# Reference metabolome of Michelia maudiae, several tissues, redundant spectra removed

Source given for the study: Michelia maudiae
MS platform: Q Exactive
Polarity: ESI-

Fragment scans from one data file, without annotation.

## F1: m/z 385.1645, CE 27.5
385.165[999]; 174.016[596]; 59.013[515]; 69.904[380]; 223.062[370]; 205.051[347]; 71.013[239]; 349.187[179]; 101.023[163]; 190.027[151]; 115.003[150]; 191.056[149]; 161.025[130]; 179.072[129]; 85.029[127]; 113.024[125]; 73.028[102]; 209.081[83]; 89.024[78]; 203.035[78]; 329.059[74]

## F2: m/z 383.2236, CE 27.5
383.224[999]; 145.029[963]; 117.034[232]; 119.049[55]; 146.032[43]; 121.029[35]; 163.040[26]

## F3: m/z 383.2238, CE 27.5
383.223[999]; 145.029[888]; 117.034[235]; 119.049[72]; 121.029[62]; 146.032[40]; 163.040[28]; 162.032[23]

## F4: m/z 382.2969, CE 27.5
59.013[999]

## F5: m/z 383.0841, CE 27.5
191.056[999]; 85.028[88]; 192.059[38]; 93.034[26]; 87.008[22]

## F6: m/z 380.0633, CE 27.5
380.063[999]; 133.029[507]; 177.019[495]; 224.020[423]; 152.995[195]; 162.019[149]; 64.018[117]; 65.997[93]; 78.958[74]; 122.024[50]; 134.024[48]; 137.024[47]; 93.033[42]; 105.034[41]; 106.029[35]; 150.032[35]; 134.037[34]; 150.019[34]; 165.006[32]; 149.024[31]; 123.032[26]; 94.029[25]

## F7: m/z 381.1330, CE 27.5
59.013[999]; 71.013[680]; 89.023[641]; 101.024[481]; 381.132[288]; 119.034[234]; 113.024[220]; 201.114[135]; 85.028[118]; 83.013[54]; 72.992[50]; 58.005[48]; 95.013[41]; 317.161[37]; 161.045[35]; 179.056[35]; 87.008[27]; 127.111[27]; 97.064[25]; 257.284[25]; 276.229[25]

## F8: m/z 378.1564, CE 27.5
61.987[999]; 59.013[37]; 219.978[29]

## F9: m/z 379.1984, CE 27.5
59.013[999]

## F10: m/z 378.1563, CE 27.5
61.987[999]

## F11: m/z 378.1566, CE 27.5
61.987[999]; 378.157[83]; 137.024[69]

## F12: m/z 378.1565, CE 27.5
61.987[999]

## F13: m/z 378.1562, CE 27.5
61.987[999]; 59.013[34]; 219.978[27]

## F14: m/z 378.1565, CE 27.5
61.987[999]; 315.161[117]

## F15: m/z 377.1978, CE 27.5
59.013[999]; 165.055[859]; 317.176[360]; 61.987[328]; 219.978[74]; 318.179[54]; 166.058[41]; 65.997[31]; 121.066[28]; 122.024[28]; 151.112[27]; 131.928[25]; 254.793[24]; 68.943[21]

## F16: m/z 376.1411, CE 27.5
376.141[999]; 177.019[137]; 65.997[115]; 122.024[92]; 150.019[57]; 133.029[32]; 224.020[32]; 64.018[28]; 149.024[26]; 123.008[23]; 162.019[23]; 145.029[22]; 178.013[17]; 59.013[16]; 134.024[16]; 78.034[14]; 146.032[14]; 206.010[14]; 106.029[13]; 316.164[12]; 95.013[11]; 61.987[10]

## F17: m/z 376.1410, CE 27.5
61.987[999]; 376.141[850]; 177.019[129]; 65.997[122]; 59.013[113]; 122.024[65]; 317.177[61]; 133.029[58]; 149.024[50]; 150.019[43]; 224.020[43]; 163.040[37]; 162.019[31]; 121.029[25]; 119.049[24]; 145.065[23]; 64.018[22]; 206.010[20]

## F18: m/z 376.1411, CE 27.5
61.987[999]; 313.145[115]; 135.044[22]

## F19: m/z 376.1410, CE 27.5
61.987[999]; 313.145[89]; 161.024[33]

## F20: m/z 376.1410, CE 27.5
376.141[999]; 177.019[150]; 224.020[142]; 65.997[102]; 133.029[95]; 122.024[58]; 64.018[45]; 149.024[45]; 150.019[37]; 162.019[31]; 134.024[23]; 106.029[20]; 150.032[17]; 137.024[15]; 123.008[14]; 178.012[13]; 123.033[12]; 105.034[10]; 152.035[10]; 95.013[9]; 134.036[9]; 139.039[9]

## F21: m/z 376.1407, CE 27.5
376.141[999]; 65.997[133]; 177.019[121]; 122.024[81]; 150.019[50]; 149.024[34]; 64.018[31]; 133.029[20]; 162.020[20]; 123.008[19]; 176.011[15]; 178.013[15]; 206.010[15]; 134.024[14]; 151.112[12]; 95.013[11]; 148.016[10]; 222.158[10]; 78.034[9]; 107.013[9]; 224.021[9]; 66.034[8]

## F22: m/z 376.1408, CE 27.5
376.141[999]; 177.019[143]; 224.020[124]; 65.997[97]; 133.029[85]; 122.024[63]; 149.024[44]; 64.018[43]; 150.019[35]; 162.019[35]; 134.024[19]; 106.029[15]; 123.008[14]; 150.031[14]; 178.012[14]; 137.024[12]; 123.032[11]; 134.036[11]; 83.013[10]; 78.034[9]; 105.034[9]; 139.039[9]

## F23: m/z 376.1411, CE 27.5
376.141[999]; 177.019[153]; 65.997[139]; 122.024[79]; 150.019[42]; 149.024[40]; 162.019[28]; 64.018[24]; 133.029[24]; 123.008[20]; 134.024[20]; 178.012[19]; 224.020[15]; 78.034[14]; 83.013[13]; 95.013[12]; 139.039[9]; 66.034[8]; 160.003[8]; 59.013[7]; 61.987[7]; 106.029[7]

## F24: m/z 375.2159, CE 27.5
293.213[999]; 275.202[996]; 61.987[862]; 59.013[746]; 171.102[630]; 375.215[499]; 315.195[450]; 121.101[269]; 217.003[205]; 359.186[103]; 278.114[100]; 294.216[96]; 276.205[91]; 231.213[72]; 95.049[61]; 313.147[58]; 174.992[46]; 316.199[44]; 183.139[33]; 172.106[32]; 253.094[28]; 329.174[28]

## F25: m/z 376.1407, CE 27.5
376.141[999]; 177.019[157]; 65.997[133]; 122.024[76]; 150.019[63]; 59.013[59]; 149.024[35]; 133.029[34]; 64.018[30]; 123.008[28]; 162.018[23]; 161.024[21]; 178.012[19]; 134.024[18]; 148.016[16]; 179.035[14]; 206.009[14]; 151.112[13]; 95.013[12]; 176.011[12]; 135.044[11]; 83.013[10]

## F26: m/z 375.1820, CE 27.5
59.013[999]; 161.024[116]; 315.161[115]; 117.034[64]; 217.003[39]; 133.029[25]

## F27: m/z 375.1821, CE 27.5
315.161[999]; 59.013[585]; 177.019[545]; 145.029[523]; 163.039[488]; 217.002[364]; 323.122[271]; 96.880[262]; 88.993[254]; 61.987[249]; 106.968[239]

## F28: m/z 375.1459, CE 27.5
161.024[999]; 375.145[763]; 133.029[400]; 59.013[163]; 137.024[148]; 217.003[142]; 134.037[119]; 178.027[67]; 162.027[49]; 139.039[42]; 174.992[38]; 153.092[31]; 121.029[28]; 145.029[27]; 206.058[26]; 343.119[24]; 135.044[20]; 223.098[20]

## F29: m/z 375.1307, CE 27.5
59.013[999]; 135.045[782]; 153.055[293]; 107.049[63]; 297.099[56]; 161.045[50]; 136.048[41]; 71.013[28]; 61.987[20]; 70.903[20]

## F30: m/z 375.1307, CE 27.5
59.013[999]; 135.044[798]; 153.055[359]; 297.098[59]; 161.045[53]; 107.049[50]; 136.048[44]; 213.076[20]
